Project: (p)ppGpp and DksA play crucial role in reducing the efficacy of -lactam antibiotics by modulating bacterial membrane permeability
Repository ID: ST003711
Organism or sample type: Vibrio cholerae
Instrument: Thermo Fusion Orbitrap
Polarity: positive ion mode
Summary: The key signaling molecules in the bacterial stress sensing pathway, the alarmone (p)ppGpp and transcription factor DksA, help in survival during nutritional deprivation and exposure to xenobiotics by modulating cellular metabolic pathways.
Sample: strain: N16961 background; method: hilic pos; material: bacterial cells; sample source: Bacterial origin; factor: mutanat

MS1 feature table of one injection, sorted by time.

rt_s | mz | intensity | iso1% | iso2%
930 | 306.2639 | 5.7e3 | - | -
932 | 448.1169 | 6.0e3 | - | -
933 | 195.1228 | 9.9e3 | - | -
935 | 174.1601 | 2.6e4 | - | -
937 | 199.1693 | 5.4e4 | - | -
939 | 263.2494 | 1.1e4 | - | -
939 | 171.1016 | 5.5e3 | - | -
942 | 195.1226 | 1.2e4 | - | -
948 | 122.0894 | 8.0e3 | - | -
949 | 153.0911 | 6.6e3 | - | -
949 | 268.1041 | 6.1e3 | - | -
951 | 183.0615 | 1.4e4 | - | -
951 | 124.0244 | 8.9e3 | - | -
951 | 176.0929 | 5.8e3 | - | -
953 | 98.9755 | 1.4e4 | - | -
958 | 294.9294 | 2.5e4 | - | -
960 | 195.1226 | 9.1e3 | - | -
962 | 247.2268 | 2.4e4 | - | -
962 | 253.2163 | 5.6e3 | - | -
965 | 86.0966 | 5.6e3 | - | -
965 | 408.6262 | 5.6e3 | - | -
967 | 466.1488 | 5.7e3 | - | -
969 | 195.1227 | 1.0e4 | - | -
971 | 146.0812 | 1.0e4 | - | -
974 | 141.1638 | 1.9e4 | - | -
974 | 570.6798 | 5.5e3 | - | -
978 | 89.0598 | 1.2e4 | - | -
978 | 185.1172 | 5.5e3 | - | -
978 | 142.0863 | 5.3e3 | - | -
983 | 164.1363 | 9.6e3 | - | -
983 | 394.3470 | 6.4e3 | - | -
983 | 468.5818 | 6.2e3 | - | -
985 | 167.0485 | 5.9e3 | - | -
987 | 195.1228 | 1.1e4 | - | -
987 | 176.0932 | 7.3e3 | - | -
988 | 79.0214 | 3.4e4 | - | -
988 | 283.2632 | 7.1e3 | - | -
990 | 584.6090 | 5.8e3 | - | -
992 | 139.0754 | 1.5e4 | - | -
994 | 140.1152 | 1.4e4 | - | -
994 | 123.0846 | 6.9e3 | - | -
994 | 211.1693 | 5.3e3 | - | -
996 | 483.0760 | 1.6e4 | - | -
996 | 355.0115 | 5.3e3 | - | -
997 | 276.2533 | 8.1e3 | - | -
997 | 183.1380 | 6.0e3 | - | -
997 | 306.2721 | 5.4e3 | - | -
999 | 255.2431 | 7.2e3 | - | -
999 | 84.0445 | 6.5e3 | - | -
999 | 87.0442 | 6.0e3 | - | -
1001 | 219.1744 | 6.9e3 | - | -
1003 | 302.8687 | 5.3e3 | - | -
1004 | 218.0336 | 1.6e4 | - | -
1004 | 114.0663 | 6.7e3 | - | -
1006 | 150.0267 | 6.4e3 | - | -
1008 | 163.1329 | 8.0e4 | - | -
1008 | 243.2319 | 5.3e3 | - | -
1010 | 175.1329 | 1.2e4 | - | -
1010 | 195.1228 | 9.5e3 | - | -
1010 | 684.2030 | 6.1e3 | - | -
1011 | 200.0230 | 7.4e4 | - | -
1011 | 158.0125 | 5.6e4 | - | -
1011 | 269.2476 | 6.9e3 | - | -
1013 | 320.3160 | 6.0e3 | - | -
1017 | 142.0350 | 1.5e4 | - | -
1017 | 176.0931 | 6.7e3 | - | -
1017 | 392.6577 | 6.1e3 | - | -
1017 | 162.0761 | 6.0e3 | - | -
1017 | 113.0598 | 5.7e3 | - | -
1017 | 170.1176 | 5.6e3 | - | -
1022 | 160.9014 | 5.9e4 | - | -
1022 | 75.0554 | 8.0e3 | - | -
1024 | 348.3109 | 7.4e3 | - | -
1026 | 136.0758 | 8.9e3 | - | -
1027 | 484.0760 | 7.2e3 | - | -
1027 | 289.1412 | 5.3e3 | - | -
1029 | 460.6264 | 5.4e3 | - | -
1031 | 195.1228 | 1.0e4 | - | -
1031 | 144.1019 | 7.1e3 | - | -
1031 | 173.0921 | 5.5e3 | - | -
1033 | 207.1744 | 8.8e3 | - | -
1033 | 201.0264 | 7.5e3 | - | -
1035 | 184.0455 | 2.8e4 | - | -
1035 | 263.2494 | 8.8e3 | - | -
1040 | 297.1688 | 9.0e3 | - | -
1040 | 118.0686 | 8.0e3 | - | -
1040 | 202.0561 | 7.2e3 | - | -
1043 | 420.3191 | 3.6e4 | 18 | -
1045 | 102.0551 | 8.2e3 | - | -
1045 | 368.7225 | 5.3e3 | - | -
1047 | 280.9498 | 7.5e3 | - | -
1047 | 201.1485 | 5.6e3 | - | -
1049 | 151.1118 | 7.1e3 | - | -
1049 | 225.1849 | 5.9e3 | - | -
1050 | 271.2268 | 1.5e4 | - | -
1050 | 371.1013 | 1.2e4 | - | -
1050 | 125.0710 | 8.0e3 | - | -
1050 | 127.1118 | 6.5e3 | - | -
1052 | 175.1329 | 1.2e4 | - | -
1052 | 241.2162 | 1.1e4 | - | -
